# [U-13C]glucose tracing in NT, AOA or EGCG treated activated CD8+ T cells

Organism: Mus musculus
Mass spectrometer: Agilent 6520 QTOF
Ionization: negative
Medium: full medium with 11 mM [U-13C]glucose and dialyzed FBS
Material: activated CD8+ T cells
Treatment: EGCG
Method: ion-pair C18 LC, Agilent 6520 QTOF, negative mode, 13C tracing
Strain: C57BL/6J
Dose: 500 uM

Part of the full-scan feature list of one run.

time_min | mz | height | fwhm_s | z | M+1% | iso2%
3.97 | 318.999 | 1.2e3 | 2 | - | - | -
3.99 | 175.025 | 1.1e3 | 6 | - | - | -
4.00 | 174.041 | 2.3e3 | 9 | - | - | -
4.00 | 146.967 | 1.2e3 | 5 | - | - | -
4.01 | 289.020 | 1.4e3 | 6 | - | - | -
4.02 | 217.994 | 1.2e3 | 2 | - | - | -
4.02 | 226.992 | 1.2e3 | 4 | - | - | -
4.02 | 276.028 | 3.3e3 | 9 | - | - | -
4.03 | 279.035 | 3.7e3 | 11 | - | - | -
4.03 | 301.121 | 3.5e3 | 2 | 1 | 15 | -
4.03 | 274.025 | 1.7e3 | 10 | - | - | -
4.03 | 220.994 | 1.6e3 | 3 | - | - | -
4.04 | 281.031 | 1.8e3 | 2 | - | - | -
4.04 | 280.039 | 2.1e3 | 11 | - | - | -
4.05 | 281.035 | 1.8e3 | 2 | - | - | -
4.07 | 220.990 | 1.8e3 | 5 | - | - | -
4.08 | 188.042 | 3.5e3 | 2 | - | - | -
4.08 | 245.985 | 1.4e3 | 5 | - | - | -
4.11 | 982.994 | 1.2e3 | 5 | 1 | 36 | -
4.11 | 110.975 | 1.2e3 | 3 | - | - | -
4.12 | 171.011 | 2.7e3 | 1 | - | - | -
4.13 | 86.033 | 1.9e3 | 2 | - | - | -
4.13 | 112.013 | 1.9e3 | 2 | - | - | -
4.13 | 131.025 | 4.0e3 | 2 | - | - | -
4.14 | 179.030 | 3.6e3 | 1 | - | - | -
4.15 | 275.019 | 2.2e3 | 4 | - | - | -
4.15 | 367.005 | 1.2e3 | 24 | - | - | -
4.15 | 277.023 | 2.8e3 | 3 | - | - | -
4.15 | 279.029 | 1.5e3 | 2 | - | - | -
4.15 | 457.235 | 2.3e3 | 3 | 1 | 35 | -
4.15 | 127.003 | 1.3e3 | 4 | - | - | -
4.16 | 259.003 | 1.5e3 | 12 | - | - | -
4.16 | 209.004 | 1.2e3 | 18 | - | - | -
4.16 | 341.001 | 1.1e3 | 2 | - | - | -
4.16 | 373.006 | 1.1e3 | 6 | - | - | -
4.16 | 244.994 | 1.4e3 | 10 | - | - | -
4.16 | 291.007 | 1.3e3 | 14 | - | - | -
4.16 | 323.008 | 1.2e3 | 7 | - | - | -
4.17 | 435.250 | 1.9e3 | 4 | 1 | 25 | -
4.18 | 309.000 | 1.2e3 | 17 | - | - | -
4.18 | 144.994 | 2.5e3 | 23 | - | - | -
4.19 | 175.026 | 4.5e3 | 2 | - | - | -
4.19 | 357.005 | 1.2e3 | 11 | - | - | -
4.19 | 117.016 | 4.3e3 | 8 | - | - | -
4.19 | 154.967 | 2.2e3 | 2 | - | - | -
4.19 | 273.011 | 1.2e3 | 4 | - | - | -
4.20 | 161.012 | 2.0e3 | 5 | - | - | -
4.20 | 191.054 | 1.9e3 | 3 | - | - | -
4.20 | 194.992 | 1.6e3 | 16 | - | - | -
4.20 | 275.013 | 1.1e3 | 2 | - | - | -
4.20 | 361.003 | 1.1e3 | 8 | - | - | -
4.20 | 296.986 | 1.9e3 | 8 | - | - | -
4.20 | 176.045 | 1.6e3 | 4 | - | - | -
4.21 | 128.016 | 3.6e3 | 2 | - | - | -
4.21 | 128.931 | 1.9e3 | 2 | - | - | -
4.21 | 136.990 | 1.8e3 | 1 | - | - | -
4.22 | 130.992 | 1.3e3 | 16 | - | - | -
4.22 | 100.932 | 1.2e3 | 8 | - | - | -
4.22 | 341.001 | 1.1e3 | 2 | - | - | -
4.23 | 351.021 | 1.3e3 | 2 | - | - | -
4.25 | 482.293 | 2.3e3 | 2 | 1 | 37 | -
4.25 | 175.023 | 1.6e3 | 5 | - | - | -
4.26 | 277.001 | 1.2e3 | 3 | - | - | -
4.27 | 182.990 | 1.7e3 | 18 | - | - | -
4.27 | 556.296 | 1.1e3 | 3 | - | - | -
4.28 | 291.004 | 1.3e3 | 2 | - | - | -
4.28 | 351.005 | 1.2e3 | 2 | - | - | -
4.28 | 379.143 | 1.1e3 | 2 | - | - | -
4.28 | 191.054 | 3.7e3 | 10 | - | - | -
4.28 | 200.991 | 1.2e3 | 2 | - | - | -
4.28 | 379.140 | 1.2e3 | 2 | - | - | -
4.29 | 528.272 | 3.2e3 | 5 | 1 | 33 | -
4.29 | 531.281 | 1.4e3 | 4 | - | - | -
4.30 | 180.988 | 1.2e3 | 4 | - | - | -
4.30 | 272.119 | 1.5e3 | 7 | - | - | -
4.31 | 163.059 | 1.6e3 | 10 | - | - | -
4.32 | 296.985 | 2.0e3 | 21 | - | - | -
4.33 | 287.142 | 1.7e3 | 6 | - | - | -
4.33 | 280.134 | 1.4e3 | 7 | 2 | 44 | -
4.33 | 189.033 | 1.8e3 | 10 | - | - | -
4.34 | 259.000 | 1.3e3 | 4 | - | - | -
4.35 | 119.034 | 2.1e3 | 16 | - | - | -
4.35 | 197.807 | 1.5e3 | 6 | - | - | -
4.36 | 128.025 | 2.1e3 | 1 | - | - | -
4.36 | 122.976 | 1.6e3 | 22 | - | - | -
4.37 | 195.810 | 1.4e3 | 5 | - | - | -
4.37 | 114.995 | 1.9e3 | 20 | - | - | -
4.37 | 181.070 | 1.4e3 | 8 | - | - | -
4.37 | 185.010 | 1.4e3 | 2 | - | - | -
4.37 | 69.999 | 1.3e3 | 18 | - | - | -
4.41 | 140.987 | 1.8e3 | 4 | - | - | -
4.41 | 241.757 | 1.7e3 | 3 | - | - | -
4.41 | 259.111 | 2.2e3 | 5 | - | - | -
4.41 | 465.143 | 1.9e3 | 6 | 1 | 37 | -
4.43 | 498.288 | 1.8e3 | 6 | - | - | -
4.43 | 226.989 | 3.0e3 | 21 | - | - | -
4.44 | 224.762 | 1.6e3 | 5 | - | - | -
4.45 | 296.685 | 2.4e3 | 4 | - | - | -
4.45 | 78.918 | 1.6e3 | 5 | - | - | -
4.45 | 375.603 | 3.5e3 | 4 | - | - | -
